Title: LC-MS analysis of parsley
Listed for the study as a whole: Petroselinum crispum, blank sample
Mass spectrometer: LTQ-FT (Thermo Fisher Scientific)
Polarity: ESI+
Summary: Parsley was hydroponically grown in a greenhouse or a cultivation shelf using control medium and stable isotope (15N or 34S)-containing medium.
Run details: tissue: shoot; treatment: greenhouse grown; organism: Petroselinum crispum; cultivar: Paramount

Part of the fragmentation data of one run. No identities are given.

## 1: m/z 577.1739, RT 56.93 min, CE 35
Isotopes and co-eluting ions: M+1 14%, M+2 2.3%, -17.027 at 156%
mz = [396.1663, 558.6072, 487.7068, 395.2300, 559.4065, 424.0349, 264.7625, 301.1390, 165.9081, 560.5394, 533.6801, 355.4177, 329.1490, 532.7241, 334.0435, 432.8787, 393.9052, 235.1424, 543.7326]
int = [100, 62, 22, 22, 19, 18, 16, 15, 15, 12, 11, 10, 10, 8, 8, 6, 4, 4, 4]

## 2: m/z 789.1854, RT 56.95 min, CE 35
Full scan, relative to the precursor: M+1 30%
mz = [395.0633, 396.1608, 754.0176, 607.7736, 542.2211, 376.9985, 686.2946, 772.0363, 626.1467, 746.2427, 378.0991, 255.0271, 727.6963, 273.0235, 540.8773, 358.7080, 231.0459, 704.1443, 256.1105, 590.1367, 274.1111, 231.9994, 541.6203, 703.5074, 425.5024, 563.8358, 292.1108, 426.2151]
int = [100, 96, 63, 31, 30, 25, 18, 18, 15, 15, 14, 13, 12, 11, 10, 10, 9, 9, 8, 8, 8, 7, 7, 7, 7, 6, 6, 5]

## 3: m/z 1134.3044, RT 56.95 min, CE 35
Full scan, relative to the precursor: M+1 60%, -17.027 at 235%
mz = [1091.7390]
int = [100]

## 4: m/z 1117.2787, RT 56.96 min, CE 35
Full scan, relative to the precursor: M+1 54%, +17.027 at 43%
mz = [576.0955]
int = [100]

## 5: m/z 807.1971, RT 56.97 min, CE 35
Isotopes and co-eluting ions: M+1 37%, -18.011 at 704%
mz = [519.0941, 774.1081, 789.5080, 615.4023, 579.4508, 583.8013, 474.7758, 271.1163, 595.0260, 670.4871, 677.4538, 645.1978, 594.1386, 549.1841, 661.0938, 699.7916, 775.3719, 719.4460]
int = [100, 76, 60, 35, 34, 31, 26, 24, 23, 18, 17, 17, 16, 15, 14, 13, 12, 10]

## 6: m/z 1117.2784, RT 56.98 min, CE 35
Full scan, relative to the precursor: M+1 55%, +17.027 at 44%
mz = [1071.6533, 617.7290]
int = [100, 73]

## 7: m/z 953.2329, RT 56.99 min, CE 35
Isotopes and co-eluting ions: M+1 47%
mz = [581.4035, 874.3570]
int = [100, 63]

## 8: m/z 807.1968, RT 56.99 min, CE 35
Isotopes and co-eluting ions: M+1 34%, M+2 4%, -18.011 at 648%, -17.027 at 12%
mz = [519.2008, 475.2715, 271.2786, 502.4291, 672.4075, 790.2603, 567.9133, 789.2536, 660.3259, 773.9758, 792.3777, 603.3299]
int = [100, 44, 40, 33, 30, 26, 22, 18, 15, 14, 13, 7]

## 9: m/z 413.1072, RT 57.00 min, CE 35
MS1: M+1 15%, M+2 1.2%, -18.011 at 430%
mz = [396.1800, 384.0939, 214.8182, 276.2266, 349.3704, 256.2565, 335.0697, 354.3946, 240.2216, 397.4437, 385.2699, 287.3354, 371.4012, 339.2313, 268.9074, 381.3078]
int = [100, 91, 51, 51, 46, 39, 38, 38, 38, 31, 24, 22, 20, 19, 16, 16]

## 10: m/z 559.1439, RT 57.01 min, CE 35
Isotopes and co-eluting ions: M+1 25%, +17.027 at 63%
mz = [457.3290, 271.1395, 438.2888, 388.2645, 396.9275, 427.0969, 486.2082, 346.3584, 231.1062, 270.2362, 507.2186, 546.4973, 369.2610, 544.1287, 309.1175, 415.8030, 476.6509, 485.4017, 479.3204, 367.0231, 543.1475, 550.6802, 525.3273, 227.0267, 400.2901, 392.0954]
int = [100, 99, 77, 74, 57, 56, 51, 48, 47, 42, 41, 37, 37, 36, 34, 33, 26, 26, 20, 20, 19, 18, 18, 15, 15, 14]

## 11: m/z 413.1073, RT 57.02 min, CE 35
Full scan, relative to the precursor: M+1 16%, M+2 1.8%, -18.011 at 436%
mz = [396.3349, 372.4615, 368.4145, 178.0431, 377.3373, 395.3586, 275.1152, 279.1419, 332.1089, 399.1398, 370.1855, 276.9597, 310.1031, 173.9961, 147.0564, 311.3585, 179.0511, 327.0201, 283.9995, 286.2188, 353.4183, 387.2088]
int = [100, 58, 33, 29, 26, 24, 19, 18, 17, 17, 16, 14, 14, 14, 13, 13, 13, 12, 11, 10, 9, 7]

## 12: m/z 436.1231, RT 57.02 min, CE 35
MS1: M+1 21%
mz = [146.9161, 418.0874, 290.1559, 272.1460, 400.0440, 335.1296, 226.9954, 352.9929, 374.1390, 280.1116, 332.1595, 254.9962, 296.0959, 244.9120, 350.1700, 314.1845, 376.1726, 253.9978, 359.1051, 268.1652]
int = [100, 95, 81, 45, 25, 24, 14, 13, 13, 8, 7, 7, 7, 5, 5, 5, 5, 4, 4, 4]

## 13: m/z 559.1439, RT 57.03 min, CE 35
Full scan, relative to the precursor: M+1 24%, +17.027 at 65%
mz = [438.2934, 543.0856, 396.1573, 272.9811, 524.6953, 546.4295, 481.4236, 533.2092, 337.9879, 534.1046, 474.7027, 516.0233, 294.9175, 517.1591, 531.1492, 325.3263, 454.3187, 303.2830, 397.2200]
int = [100, 21, 17, 13, 13, 9, 8, 8, 7, 7, 6, 6, 5, 4, 4, 4, 4, 4, 4]

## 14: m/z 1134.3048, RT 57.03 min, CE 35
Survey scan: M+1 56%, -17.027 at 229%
mz = [974.5208]
int = [100]

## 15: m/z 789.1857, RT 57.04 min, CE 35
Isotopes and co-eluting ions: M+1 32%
mz = [755.1617, 396.1212, 773.2402, 395.0535, 729.0413, 397.0470, 687.2509, 772.5244, 609.2880, 608.4759, 627.1800, 543.2236, 230.9726, 754.4557, 427.0582, 607.3077, 379.1092, 425.2100, 542.1600, 256.0782, 376.9158, 273.2915, 361.1872, 378.0395, 727.7057, 254.9218, 487.0948, 737.2549]
int = [100, 60, 55, 53, 49, 40, 36, 29, 28, 22, 21, 17, 15, 13, 13, 13, 12, 11, 9, 8, 8, 8, 7, 7, 6, 6, 6, 6]

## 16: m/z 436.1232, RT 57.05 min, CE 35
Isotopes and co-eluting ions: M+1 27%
mz = [147.0314, 418.0461, 290.0592, 272.0484, 400.0889, 335.1172, 227.0082, 353.0663, 374.2326, 255.0164, 280.1180, 295.9543, 332.1562, 350.2157, 314.0876, 245.0674, 359.1106, 376.1367, 268.0529, 254.0763]
int = [100, 92, 77, 39, 24, 22, 12, 12, 12, 10, 8, 8, 6, 6, 5, 4, 4, 4, 4, 3]

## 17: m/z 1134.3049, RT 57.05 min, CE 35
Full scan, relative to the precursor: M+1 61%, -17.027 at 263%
mz = [974.3036, 1002.4353, 1092.3342]
int = [100, 80, 76]

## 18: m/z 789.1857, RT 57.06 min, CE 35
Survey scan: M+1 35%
mz = [755.0652, 396.0873, 395.0453, 687.1520, 729.2933, 772.8860, 397.1508, 609.0953, 543.1016, 608.1541, 627.1502, 230.9774, 233.0607, 427.1808, 542.1082, 255.1381, 728.5810, 686.0635, 426.2913, 607.2645, 377.1219, 361.2444, 378.0841, 626.2034, 746.8381, 341.2663, 519.0770, 338.9450]
int = [100, 80, 73, 70, 67, 64, 57, 34, 22, 21, 18, 15, 15, 14, 12, 12, 11, 11, 10, 10, 10, 9, 7, 7, 7, 6, 6, 6]

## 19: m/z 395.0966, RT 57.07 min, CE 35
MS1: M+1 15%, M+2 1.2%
mz = [146.9505, 148.0939, 149.0021, 379.0945, 293.1547, 291.1440, 118.9010, 231.0762, 292.3019, 164.9857, 233.0889, 119.9564, 167.0454, 127.0300, 377.2817, 232.1481]
int = [100, 59, 46, 28, 13, 7, 6, 5, 5, 5, 4, 4, 4, 3, 3, 3]

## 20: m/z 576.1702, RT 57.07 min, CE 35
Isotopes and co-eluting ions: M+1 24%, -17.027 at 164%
mz = [496.1126, 397.1678, 414.0670, 395.0685, 396.0312, 560.1570, 487.1893, 405.1868, 414.8239, 561.2176, 552.9699, 496.7431, 322.0816]
int = [100, 53, 51, 36, 21, 16, 11, 9, 6, 6, 6, 5, 4]

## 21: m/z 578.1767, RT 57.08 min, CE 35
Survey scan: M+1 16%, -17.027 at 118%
mz = [496.0328, 395.1024, 397.1133, 414.0336, 396.0211, 487.1402, 560.4307, 496.7727, 474.2527, 559.4244, 415.4171]
int = [100, 50, 44, 41, 19, 17, 13, 5, 4, 4, 4]

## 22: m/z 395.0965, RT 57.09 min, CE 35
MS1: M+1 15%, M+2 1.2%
mz = [146.9802, 148.0027, 149.0185, 379.1631, 293.1032, 233.1005, 118.9972, 291.0172, 126.9295, 231.0841, 165.0017, 232.0439]
int = [100, 54, 37, 22, 15, 7, 5, 5, 4, 4, 3, 3]

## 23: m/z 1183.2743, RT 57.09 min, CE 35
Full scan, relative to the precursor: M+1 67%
mz = [771.2889, 917.1077, 788.8337, 1139.1484, 395.3051, 961.7805, 541.1685, 1164.8618, 332.7693, 377.2579, 589.6221, 830.9834, 335.3664, 607.4413, 1001.2706, 937.9646, 727.3162, 359.0341, 819.2753, 425.0448]
int = [100, 90, 66, 52, 50, 48, 43, 36, 34, 32, 27, 26, 24, 23, 23, 22, 21, 21, 19, 14]

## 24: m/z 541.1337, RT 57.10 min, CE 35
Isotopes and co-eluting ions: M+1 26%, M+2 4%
mz = [231.0226, 255.1737, 377.1401, 523.1458, 273.0326, 358.9182, 210.9917, 288.9659, 341.0131, 229.2199, 212.9771, 495.1942, 186.9744, 302.7658, 401.1829, 293.1578, 290.9018, 181.1967, 379.2483, 314.9033, 226.9946, 198.8832, 505.4155, 237.2125, 331.1989, 304.9776, 294.1378, 364.8661]
int = [100, 85, 70, 62, 55, 39, 31, 27, 27, 21, 18, 15, 12, 12, 10, 8, 8, 8, 7, 7, 7, 6, 5, 4, 4, 4, 4, 4]

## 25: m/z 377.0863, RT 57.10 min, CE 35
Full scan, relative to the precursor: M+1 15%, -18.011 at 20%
mz = [146.9986, 333.1483, 254.9778, 359.1912, 108.9299, 237.1798, 164.9501, 273.1613, 158.9900, 341.1679, 119.0463, 212.9596, 211.0185, 229.0379, 189.1057, 170.8247, 296.9686]
int = [100, 30, 26, 24, 19, 10, 10, 10, 8, 6, 6, 6, 6, 5, 5, 4, 4]

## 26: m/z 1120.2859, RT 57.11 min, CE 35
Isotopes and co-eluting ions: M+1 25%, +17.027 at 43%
mz = [470.5852]
int = [100]

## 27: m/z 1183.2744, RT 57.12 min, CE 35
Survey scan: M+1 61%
mz = [788.6244, 752.4020, 645.0283, 541.3552, 789.2275, 395.1334, 935.1844, 1124.7085, 1097.2852]
int = [100, 59, 49, 47, 42, 41, 31, 30, 19]

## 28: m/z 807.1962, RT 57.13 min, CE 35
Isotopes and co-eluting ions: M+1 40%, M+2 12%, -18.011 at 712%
mz = [789.8566, 662.6081, 251.2459, 632.5490, 520.0399, 747.2296, 644.5601, 646.6976, 271.2545, 627.3578, 763.9716]
int = [100, 46, 45, 31, 26, 17, 16, 11, 11, 8, 8]

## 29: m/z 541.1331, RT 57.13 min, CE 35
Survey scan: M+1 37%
mz = [255.1555, 377.0417, 523.0672, 231.1762, 273.0391, 227.0591, 359.0309, 289.0877, 213.1289, 274.9870, 494.9998, 229.1201, 437.1976, 290.9435, 186.8333, 331.1086, 251.0437, 355.1166, 407.2737, 253.0487, 323.0842, 341.3499, 335.3199, 497.5367, 408.2106, 449.2554, 305.0010, 314.8061]
int = [100, 82, 80, 51, 41, 26, 23, 23, 17, 17, 15, 12, 9, 8, 8, 6, 6, 6, 5, 5, 5, 4, 4, 4, 4, 4, 4, 3]

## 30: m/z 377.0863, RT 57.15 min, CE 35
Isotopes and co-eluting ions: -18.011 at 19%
mz = [146.9250, 333.1401, 108.9756, 255.1320, 358.9010, 119.0412, 165.0786, 341.1756, 273.1290, 237.0634, 291.1799, 213.1214, 182.9241, 210.9575, 171.0313, 186.9840]
int = [100, 44, 28, 27, 23, 14, 10, 9, 8, 8, 7, 5, 4, 4, 4, 3]

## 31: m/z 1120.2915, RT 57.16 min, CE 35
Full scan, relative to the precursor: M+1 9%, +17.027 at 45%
mz = [619.5542, 618.7327, 561.4476]
int = [100, 83, 33]

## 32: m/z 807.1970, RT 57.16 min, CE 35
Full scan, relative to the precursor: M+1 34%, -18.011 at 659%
mz = [784.5170, 610.4681, 790.4418, 458.1125, 302.1864, 645.3792, 272.1784, 520.3817, 494.2450, 643.5906, 775.5448, 637.7856]
int = [100, 52, 37, 32, 28, 26, 22, 21, 18, 17, 17, 15]

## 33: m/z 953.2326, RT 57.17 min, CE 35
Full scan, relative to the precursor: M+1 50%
mz = [561.3501, 506.3134, 792.5903, 937.4460]
int = [100, 50, 46, 28]

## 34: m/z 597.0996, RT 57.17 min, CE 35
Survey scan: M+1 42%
mz = [553.1238, 433.0857, 389.0180, 511.1043, 415.0909, 579.3920, 539.3019, 450.9763]
int = [100, 98, 20, 10, 5, 5, 4, 3]

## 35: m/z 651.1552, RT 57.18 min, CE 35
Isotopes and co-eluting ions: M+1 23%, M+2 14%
mz = [271.0446, 519.1939, 433.0003]
int = [100, 48, 8]

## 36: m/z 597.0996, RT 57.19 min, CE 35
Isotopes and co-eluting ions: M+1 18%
mz = [432.9866, 553.1537, 388.9851, 511.2090, 470.8414, 451.0936, 415.2422, 302.6816, 236.0343]
int = [100, 76, 33, 26, 4, 4, 4, 4, 3]

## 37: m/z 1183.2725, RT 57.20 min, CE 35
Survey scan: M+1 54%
mz = [1098.2185, 1166.4292, 789.8099, 668.3077]
int = [100, 71, 37, 27]

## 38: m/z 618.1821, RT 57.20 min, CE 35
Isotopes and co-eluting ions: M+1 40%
mz = [599.7760, 367.2540, 557.6702, 544.7090, 285.2565, 304.9382, 571.6829, 341.2850]
int = [100, 46, 39, 24, 20, 18, 17, 17]

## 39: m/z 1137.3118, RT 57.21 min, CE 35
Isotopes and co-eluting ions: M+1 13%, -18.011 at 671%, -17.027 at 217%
mz = [1067.0525, 1119.6355, 553.6533, 395.0069, 578.6677, 1093.5848]
int = [100, 88, 85, 79, 53, 48]

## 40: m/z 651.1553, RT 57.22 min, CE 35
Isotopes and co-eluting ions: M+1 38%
mz = [271.0527, 519.0369, 475.1980, 632.3332, 433.1658, 564.9221, 225.1557]
int = [100, 48, 9, 6, 6, 5, 3]

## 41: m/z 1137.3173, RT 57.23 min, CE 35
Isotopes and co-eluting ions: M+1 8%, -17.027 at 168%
mz = [396.1387, 394.7419, 552.6266, 1025.4586, 409.9968]
int = [100, 91, 87, 60, 41]

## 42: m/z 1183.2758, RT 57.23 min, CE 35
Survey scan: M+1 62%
mz = [608.4484, 1098.2234, 745.1458, 1148.2439, 542.0564, 711.3590, 870.6323, 1122.2196, 789.1699]
int = [100, 91, 74, 72, 61, 55, 41, 27, 22]

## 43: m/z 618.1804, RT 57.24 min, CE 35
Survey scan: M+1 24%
mz = [600.0246, 600.7138, 284.8067, 556.9936, 586.1453, 483.5109, 561.1235, 568.2614, 453.0765, 492.1298, 587.8303, 437.3864]
int = [100, 67, 39, 35, 24, 20, 19, 18, 16, 16, 15, 15]

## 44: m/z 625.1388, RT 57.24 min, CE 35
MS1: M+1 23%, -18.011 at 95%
mz = [607.6172, 606.8682, 581.3423, 377.0544, 539.3041, 425.2985, 407.3788, 217.1453, 485.0775, 579.5504, 450.5353, 519.6317, 583.2867, 252.2312, 231.0990, 543.8759, 359.0953, 500.1769, 490.9027, 565.5156, 266.9137]
int = [100, 75, 66, 32, 25, 23, 22, 19, 18, 17, 16, 16, 16, 12, 11, 11, 11, 11, 10, 8, 7]

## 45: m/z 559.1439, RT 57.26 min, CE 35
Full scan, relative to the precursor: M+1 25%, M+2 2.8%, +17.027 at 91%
mz = [350.2281, 310.9991, 540.4522, 531.2508, 541.2143, 504.2885, 455.3639, 544.3320, 345.1017, 433.1993, 501.2471, 422.2896, 349.3528, 523.0607, 265.0691, 273.0958]
int = [100, 99, 92, 91, 55, 55, 49, 46, 38, 38, 31, 29, 27, 24, 21, 20]

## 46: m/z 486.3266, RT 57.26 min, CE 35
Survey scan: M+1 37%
mz = [469.0496, 146.8969, 173.0412, 323.0160, 177.0053, 260.8678, 304.8279, 264.9529, 366.8940, 216.9980, 411.2043, 348.6806, 255.1521, 278.9592, 175.0453, 442.2965, 221.2206, 340.1561, 297.2548]
int = [100, 52, 34, 22, 21, 16, 12, 10, 9, 9, 7, 7, 6, 6, 5, 5, 4, 3, 3]

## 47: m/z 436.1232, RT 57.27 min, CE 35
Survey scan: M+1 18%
mz = [419.2638, 147.0315, 147.9828, 291.0680, 290.1552, 273.1777, 336.1548, 401.0111, 375.0704, 228.0675, 315.1270, 354.0881, 297.0025, 280.1449, 269.1734, 272.1046, 335.0476, 226.8888, 254.9614, 256.0284, 352.9956, 210.9130, 281.2338, 244.9073, 286.9325, 166.1601]
int = [100, 81, 52, 47, 42, 32, 31, 29, 20, 13, 13, 10, 9, 8, 8, 8, 6, 6, 5, 5, 5, 5, 4, 4, 4, 3]

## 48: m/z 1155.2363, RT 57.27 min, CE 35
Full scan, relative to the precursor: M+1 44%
mz = [1111.1832, 1067.0504, 553.0314, 717.1729, 596.5183, 990.6389, 991.4065, 510.9760, 782.8147, 1068.5901, 406.2377, 730.7386, 826.9132, 946.5734, 1025.1948]
int = [100, 98, 51, 35, 32, 28, 22, 19, 19, 13, 12, 10, 9, 6, 6]

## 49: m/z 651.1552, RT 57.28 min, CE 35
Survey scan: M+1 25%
mz = [271.0941, 272.1259, 520.1102, 519.2392, 434.0231, 566.0652, 476.1621, 475.2847]
int = [100, 91, 81, 34, 8, 7, 5, 4]

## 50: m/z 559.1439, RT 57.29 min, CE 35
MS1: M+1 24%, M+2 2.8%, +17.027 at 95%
mz = [541.4959, 393.3730, 523.2211, 268.9739, 487.5005, 369.9409, 198.9858, 383.4229, 340.1085, 237.2008, 293.1897, 265.0559, 455.1960, 499.5318, 420.9231, 466.3783, 539.2928, 515.8121, 186.8551, 385.3671, 381.0724, 212.0828, 275.9605, 524.1370, 443.3818]
int = [100, 27, 27, 25, 24, 22, 21, 20, 16, 13, 12, 12, 12, 11, 11, 10, 9, 8, 8, 8, 8, 7, 7, 6, 6]

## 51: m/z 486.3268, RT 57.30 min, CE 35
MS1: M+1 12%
mz = [469.0207, 147.0257, 173.0396, 177.0781, 190.8197, 220.9922, 234.9958, 322.9570, 265.0599, 278.8219, 160.8701, 309.1155, 341.1077, 216.9962, 175.0453, 411.0656, 453.3567, 256.1807, 392.7755, 367.0921]
int = [100, 78, 38, 26, 24, 15, 11, 11, 9, 8, 7, 6, 6, 6, 6, 4, 4, 4, 3, 3]
